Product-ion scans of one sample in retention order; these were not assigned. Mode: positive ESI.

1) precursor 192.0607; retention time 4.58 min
(99.0036,100) | (128.0193,94) | (98.9757,68) | (150.0140,48) | (122.0193,40)
(100.0246,36) | (116.9861,33) | (105.0035,30) | (97.0079,30) | (86.9931,29)
(158.9963,22) | (140.0410,21) | (56.9654,19) | (177.0068,19) | (149.0464,18)
(126.9982,18) | (146.0296,17) | (68.9827,17) | (170.9962,14) | (78.9975,12)
(82.0142,12) | (132.0036,11) | (152.9857,10) | (119.0178,10) | (118.0351,10)
(60.9870,10) | (134.9964,8) | (110.0088,8) | (123.9644,8) | (80.9932,7)
(128.9858,5) | (169.0342,5) | (110.9755,5) | (123.0138,5) | (189.0066,5)
(110.0126,4)

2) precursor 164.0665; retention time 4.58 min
(122.0193,100) | (97.0079,16) | (100.0246,12) | (78.9975,8) | (60.9871,5)
(143.0187,5) | (155.0187,5) | (119.0190,5) | (118.0350,5) | (161.0293,4)
(99.0036,4)

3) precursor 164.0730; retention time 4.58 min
(122.0193,100) | (97.0079,13) | (100.0247,12) | (78.9975,9) | (60.9871,8)
(143.0187,6) | (119.0190,5) | (155.0187,5) | (118.0350,5)

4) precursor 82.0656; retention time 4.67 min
(53.0028,100) | (71.0296,21) | (67.9898,20) | (82.0656,10) | (53.9981,9)
(54.0106,5) | (53.9804,5) | (59.9063,5) | (62.0245,4)

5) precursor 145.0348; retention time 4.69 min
(122.0193,100) | (97.0079,34) | (78.9975,17) | (60.9871,12) | (93.0370,8)
(121.9662,8) | (62.9297,7) | (75.0266,5)

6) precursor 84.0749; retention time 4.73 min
(53.0029,100) | (67.9899,29) | (53.9981,14) | (56.0501,8) | (54.0108,6)

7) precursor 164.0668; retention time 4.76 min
(122.0193,100) | (97.0079,17) | (100.0247,14) | (78.9975,9) | (155.0187,9)
(143.0188,7) | (60.9871,6) | (118.0350,6) | (119.0190,6) | (146.0599,5)
(99.0036,5) | (101.0086,4) | (161.0293,4)

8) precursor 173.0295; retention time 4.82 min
(122.0193,100) | (150.0141,85) | (99.0036,51) | (127.1042,31) | (90.9036,19)
(132.0035,18) | (126.1009,17) | (97.0079,16) | (149.9402,10) | (110.0779,7)
(131.9741,7) | (78.9975,7) | (80.9931,6) | (60.9871,6) | (98.9757,5)
(56.9654,5) | (109.0745,5) | (127.0985,5) | (72.9376,5)

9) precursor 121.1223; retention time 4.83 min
(104.0578,100) | (96.0528,17) | (95.0494,12) | (94.0737,12)

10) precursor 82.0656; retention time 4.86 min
(53.0028,100) | (71.0296,17) | (82.0656,12) | (53.9981,10) | (67.9899,6)
(54.0106,4)

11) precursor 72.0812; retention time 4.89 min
(72.0813,100) | (55.0549,45) | (57.0579,18)

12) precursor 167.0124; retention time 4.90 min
(84.9602,100) | (121.0842,51) | (104.0578,12) | (120.0809,7) | (56.9654,7)
(102.9705,6)

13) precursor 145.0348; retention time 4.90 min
(122.0193,100) | (97.0080,32) | (78.9976,16) | (60.9871,12) | (62.9297,8)
(121.9662,8) | (93.0371,6) | (99.0035,4)

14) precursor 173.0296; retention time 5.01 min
(122.0193,100) | (150.0141,86) | (99.0036,47) | (132.0035,17) | (97.0079,14)
(90.9036,9) | (78.9975,9) | (149.9402,6) | (60.9870,6) | (80.9931,5)
(104.0088,4)

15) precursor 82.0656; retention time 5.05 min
(53.0029,100) | (71.0296,51) | (53.9981,17) | (62.0244,14) | (82.0656,10)
(67.9898,6) | (54.0106,5) | (80.0230,5) | (67.0423,5) | (68.0425,4)
(60.9385,4)

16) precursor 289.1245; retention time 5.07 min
(289.1253,100) | (237.9081,22) | (84.9601,18) | (181.9184,8) | (56.9654,6)
(179.9025,5) | (260.9328,5) | (163.9074,5) | (145.8974,5) | (143.8815,5)
(262.8813,4) | (63.9376,4) | (134.1071,4) | (235.7774,4) | (186.2051,4)

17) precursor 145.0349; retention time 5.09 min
(122.0192,100) | (97.0079,22) | (78.9975,20) | (60.9871,15) | (121.9662,8)
(62.9296,6)

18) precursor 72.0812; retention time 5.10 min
(72.0813,100) | (55.0548,43) | (57.0579,16)

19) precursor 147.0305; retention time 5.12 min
(124.0150,100) | (97.0079,19) | (142.0254,13) | (56.0582,12) | (123.9644,11)
(78.9975,11) | (60.9871,11) | (64.9278,9) | (55.0549,8) | (147.0308,6)
(61.0112,6) | (83.0690,5) | (122.0193,4) | (102.0455,4)

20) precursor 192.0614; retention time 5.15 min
(128.0193,100) | (100.0247,42) | (105.0035,36) | (86.9932,29) | (68.9827,19)
(146.0296,16) | (82.0142,12) | (99.0036,12) | (118.0350,9) | (110.0088,8)
(123.9644,7) | (105.0701,7) | (146.0597,7) | (133.0648,6) | (151.0352,6)
(150.0140,5) | (122.0194,5) | (169.0345,5) | (97.0080,4)

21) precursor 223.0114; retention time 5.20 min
(176.9804,100) | (199.9963,36) | (146.0599,35) | (194.9910,17) | (174.9846,9)
(158.9698,9) | (133.0522,9) | (190.0318,5) | (118.0652,5) | (171.0551,5)
(172.0629,4) | (189.0240,4)

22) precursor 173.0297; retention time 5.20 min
(122.0194,100) | (150.0141,86) | (99.0036,48) | (132.0036,18) | (97.0080,12)
(60.9871,9) | (80.9932,9) | (78.9975,9) | (90.9036,9) | (104.0089,6)
(149.9403,5)

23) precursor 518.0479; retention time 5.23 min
(56.9654,100) | (302.0728,96) | (244.0674,55) | (320.0832,48) | (98.9756,34)
(116.9860,17) | (84.9601,17) | (262.0777,14) | (286.0779,13) | (118.9475,12)
(88.9372,12) | (228.0358,10) | (294.0499,9) | (102.9527,8) | (198.0799,7)
(226.0570,7) | (210.0259,7) | (119.9190,6) | (146.0598,5) | (97.9680,5)
(115.9783,5) | (276.0395,4) | (246.0463,4) | (134.9966,4)

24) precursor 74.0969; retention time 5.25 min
(74.0970,100) | (56.0501,16) | (57.0341,5) | (57.0705,3) | (58.0658,1)
(63.0129,1)

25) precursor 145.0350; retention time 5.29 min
(122.0193,100) | (97.0079,23) | (78.9975,18) | (60.9871,15) | (121.9662,7)
(62.9297,6)

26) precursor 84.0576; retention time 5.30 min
(84.0561,100) | (56.0501,19) | (53.0029,15) | (54.0107,5)

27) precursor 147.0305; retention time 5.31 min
(124.0150,100) | (97.0080,19) | (142.0253,12) | (78.9975,11) | (123.9644,10)
(64.9278,10) | (56.0582,9) | (60.9871,8) | (55.0549,5) | (147.0306,5)
(122.0192,5)

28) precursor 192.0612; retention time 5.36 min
(128.0193,100) | (100.0247,43) | (86.9932,32) | (105.0035,30) | (68.9827,23)
(82.0143,17) | (146.0296,16) | (118.0350,12) | (110.0088,9) | (123.9644,7)
(151.0352,7) | (123.0140,4)

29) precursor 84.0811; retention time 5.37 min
(56.0501,100) | (84.0812,46) | (53.0029,42) | (67.0841,22)

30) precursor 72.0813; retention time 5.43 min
(72.0813,100) | (55.0549,48) | (57.0579,17)

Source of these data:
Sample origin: Arabidopsis thaliana
MS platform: Q Exactive
This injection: treatment: wounding; genotype: wild type (Col); material: leaves; method: C18 reverse phase, positive ESI, Q Exactive; extract: methanol-water (1:1); setting: far-red enriched light; time: 1 h after wounding
Project: Athaliana WT mutant 0-6h positive mode
